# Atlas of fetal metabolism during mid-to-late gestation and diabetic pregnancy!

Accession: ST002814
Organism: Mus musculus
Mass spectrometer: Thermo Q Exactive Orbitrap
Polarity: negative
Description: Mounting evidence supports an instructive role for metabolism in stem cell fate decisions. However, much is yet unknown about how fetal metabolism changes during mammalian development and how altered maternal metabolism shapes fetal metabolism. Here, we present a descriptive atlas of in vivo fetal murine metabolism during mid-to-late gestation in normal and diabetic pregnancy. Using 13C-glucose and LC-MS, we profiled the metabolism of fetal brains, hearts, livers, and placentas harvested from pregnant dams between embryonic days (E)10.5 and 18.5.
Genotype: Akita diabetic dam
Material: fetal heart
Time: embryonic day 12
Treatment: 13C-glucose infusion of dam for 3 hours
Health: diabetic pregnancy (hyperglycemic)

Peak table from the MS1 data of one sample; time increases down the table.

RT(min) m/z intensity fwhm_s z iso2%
14.17 183.1010 1.1e4 487 - -
14.23 182.8948 3.4e4 17 - -
14.28 158.9237 1.9e5 27 - -
14.28 182.9806 4.6e4 31 - -
14.28 182.9471 4.4e4 41 - -
14.28 529.9426 1.9e4 24 - -
14.28 380.8182 1.8e4 31 - -
14.28 356.8029 1.5e4 27 - -
14.28 184.9428 1.4e4 44 - -
14.28 197.8936 1.3e4 17 - -
14.28 212.8941 1.1e4 27 - -
14.28 424.7943 1.0e4 17 - -
14.28 402.7996 9.5e3 27 - -
14.34 340.8381 2.2e5 24 - -
14.34 362.8203 8.0e4 24 - -
14.34 384.8021 3.7e4 27 - -
14.34 184.9515 3.5e4 68 - -
14.34 183.0300 2.9e4 24 - -
14.34 178.9135 2.1e4 31 - -
14.34 320.8605 2.0e4 20 - -
14.34 438.8148 1.9e4 24 - -
14.34 186.9027 1.9e4 24 - -
14.34 360.8249 1.8e4 31 - -
14.34 460.7971 1.4e4 17 - -
14.34 356.8128 1.1e4 24 - -
14.34 378.7844 1.1e4 20 - -
14.34 418.7771 9.4e3 14 - -
14.40 184.9315 3.3e4 116 - -
14.40 551.9257 3.0e4 27 - -
14.40 229.8880 1.0e4 20 - -
14.45 339.1981 1.1e4 283 - -
14.45 99.0067 1.0e4 262 - -
14.51 312.9128 1.4e4 113 - -
14.51 189.9570 1.3e4 274 - -
14.51 186.9319 1.0e4 140 - -
14.57 94.9914 2.4e5 102 - -
14.57 242.9771 1.5e4 14 - -
14.57 183.0006 1.1e4 48 - -
14.62 184.9861 2.8e4 41 - -
14.62 184.9937 1.1e4 106 - -
14.68 154.9455 2.6e4 123 - -
14.68 194.9386 1.4e4 408 - -
14.68 174.9529 1.2e4 256 - -
14.68 196.9271 9.8e3 233 - -
14.79 94.9914 2.6e5 14 - -
14.79 166.0597 1.0e4 38 - -
14.85 398.8223 1.3e5 27 - -
14.85 158.9423 5.6e4 293 - -
14.85 184.9518 3.2e4 58 - -
14.85 420.8041 3.0e4 27 - -
14.85 209.8915 1.7e4 24 - -
14.85 442.7860 1.3e4 24 - -
14.85 266.0094 1.3e4 269 - -
14.91 182.9457 2.3e4 31 - -
14.91 198.9073 2.3e4 27 - -
15.02 182.9865 6.4e4 41 - -
15.02 123.9448 1.7e4 113 - -
15.08 74.9922 3.4e4 194 - -
15.08 307.9938 1.7e4 253 - -
15.08 103.9185 1.2e4 41 - -
15.08 166.0292 1.1e4 214 - -
15.14 182.9549 1.3e5 181 - -
15.14 258.0033 3.0e4 24 - -
15.14 268.0700 2.6e4 249 - -
15.14 150.9364 1.1e4 229 - -
15.14 417.9733 9.7e3 76 - -
15.14 169.1216 9.7e3 425 - -
15.25 184.9364 2.7e4 55 - -
15.25 377.1403 1.8e4 263 - -
15.25 166.0600 1.0e4 31 - -
15.25 235.1802 9.6e3 290 - -
15.31 184.9886 2.7e4 34 - -
15.31 146.9644 2.3e4 89 - -
15.31 235.9521 1.6e4 137 - -
15.36 182.9367 9.1e4 34 - -
15.36 183.0274 5.0e4 59 - -
15.36 184.9511 3.4e4 113 - -
15.36 184.9330 2.7e4 37 - -
15.36 284.0473 1.5e4 266 - -
15.36 136.9478 1.4e4 263 - -
15.36 214.9323 1.2e4 250 - -
15.42 240.0211 1.5e4 249 - -
15.42 266.0369 1.4e4 260 - -
15.42 231.9138 1.3e4 280 - -
15.42 174.9164 1.3e4 259 - -
15.48 478.7881 1.3e4 24 - -
15.48 175.9315 1.1e4 28 - -
15.54 165.9416 1.9e4 276 - -
15.59 122.9659 2.6e5 141 - -
15.59 256.8893 1.9e4 256 - -
15.59 297.1516 1.5e4 490 - -
15.59 355.0962 1.3e4 273 - -
15.65 140.9639 8.2e4 287 - -
15.65 183.0302 4.1e4 51 - -
15.65 258.8904 1.8e4 270 - -
15.77 172.9158 1.6e4 263 - -
15.77 290.0156 1.6e4 246 - -
15.77 166.0762 1.2e4 371 - -
15.77 166.0600 1.1e4 44 - -
15.83 75.0072 2.5e5 31 1 -
15.83 182.9299 5.2e4 89 - -
15.83 154.9456 1.6e4 61 - -
15.83 347.9859 1.1e4 270 - -
15.83 330.9119 9.7e3 144 - -
15.94 90.9697 1.7e5 543 - -
15.94 182.9972 3.9e4 24 - -
15.94 184.9363 2.0e4 27 - -
16.00 148.9602 1.7e4 259 - -
16.00 190.9174 1.6e4 256 - -
16.00 188.9530 1.3e4 250 - -
16.00 184.9937 1.2e4 24 - -
16.11 176.9405 3.0e4 263 - -
16.11 192.9179 2.7e4 259 - -
16.11 327.9834 1.2e4 270 - -
16.11 184.9778 1.2e4 51 - -
16.17 182.9788 4.2e4 45 - -
16.17 182.9429 3.3e4 17 - -
16.17 366.0456 1.1e4 154 - -
16.17 207.0488 1.0e4 123 - -
16.22 182.9458 3.7e4 51 - -
16.28 182.9867 7.5e4 27 - -
16.28 388.0277 1.3e4 151 - -
16.28 141.9647 1.1e4 277 - -
16.28 166.0293 1.0e4 119 - -
16.34 172.9687 2.0e5 215 - -
16.34 144.1094 1.1e4 432 - -
16.39 74.9922 3.3e4 140 - -
16.39 415.9899 1.1e4 225 - -
16.45 328.9235 9.8e4 195 1 11
16.45 406.9004 3.3e4 195 - -
16.45 251.9459 2.1e4 191 - -
16.51 182.8958 5.6e4 24 - -
16.51 254.9298 2.0e4 144 - -
16.51 255.9175 1.6e4 178 - -
16.51 118.0074 1.5e4 225 - -
16.51 234.9248 1.5e4 188 - -
16.51 392.8614 1.3e4 161 - -
16.51 240.8883 1.1e4 270 - -
16.51 173.9685 1.0e4 178 - -
16.56 75.0072 2.5e5 48 - -
16.56 250.9464 1.8e5 198 - -
16.56 238.8901 2.6e4 51 - -
16.56 354.0404 1.5e4 147 - -
16.56 371.9638 1.5e4 198 - -
16.56 276.9252 1.3e4 137 - -
16.56 274.9175 1.2e4 185 - -
16.56 232.9357 1.1e4 154 - -
16.56 181.9573 1.1e4 263 - -
16.56 268.9190 1.1e4 127 - -
16.56 173.1167 1.1e4 394 - -
16.56 322.8607 1.0e4 82 - -
16.62 280.9037 1.6e4 284 - -
16.62 198.9480 1.5e4 171 - -
16.62 414.8430 1.1e4 205 - -
16.62 256.1040 1.1e4 44 - -
16.62 184.9253 9.6e3 17 - -
16.68 254.9179 1.4e5 205 - -
16.68 134.9594 3.6e4 445 - -
16.68 447.9937 1.6e4 164 - -
16.73 156.9414 1.9e5 287 - -
16.73 182.8973 4.6e4 24 - -
16.73 184.9518 3.3e4 71 - -
16.79 314.8845 5.7e4 191 - -
16.79 182.9968 3.1e4 27 - -
16.79 210.9247 9.4e3 167 - -
16.85 183.0275 5.8e4 21 - -
16.85 332.8945 2.3e4 154 - -
16.85 185.0256 1.7e4 24 - -
16.85 192.9743 1.3e4 140 - -
16.85 328.8860 1.1e4 184 - -
16.85 350.0186 1.0e4 181 - -
16.90 154.9581 5.5e4 198 - -
16.90 154.9706 3.2e4 140 - -
16.90 305.9929 2.4e4 267 - -
16.90 252.9427 1.7e4 208 - -
16.96 182.9273 3.0e4 41 - -
16.96 176.9343 1.8e4 218 - -
16.96 296.8809 1.5e4 147 - -
16.96 184.9253 1.3e4 37 - -
16.96 270.8917 1.1e4 174 - -
16.96 138.9812 1.0e4 188 - -
17.02 114.9500 2.7e4 303 - -
17.02 184.9365 2.1e4 44 - -
17.02 232.9482 1.9e4 130 - -
17.02 142.9615 1.5e4 283 - -
17.02 292.9150 1.4e4 150 - -
17.02 166.0601 1.1e4 75 - -
17.02 315.8838 1.1e4 126 - -
17.07 75.0072 2.5e5 17 - -
17.07 168.9595 3.9e4 171 - -
17.07 288.0691 2.5e4 178 - -
17.07 299.8622 1.7e4 20 - -
17.07 158.9743 1.5e4 287 - -
17.07 72.9681 1.4e4 446 - -
17.07 212.9490 1.1e4 178 - -
17.07 256.9146 1.0e4 185 - -
17.13 336.8664 2.1e4 198 - -
17.13 152.9820 1.8e4 164 - -
17.13 356.8656 1.3e4 37 - -
17.19 182.9903 9.6e4 152 - -
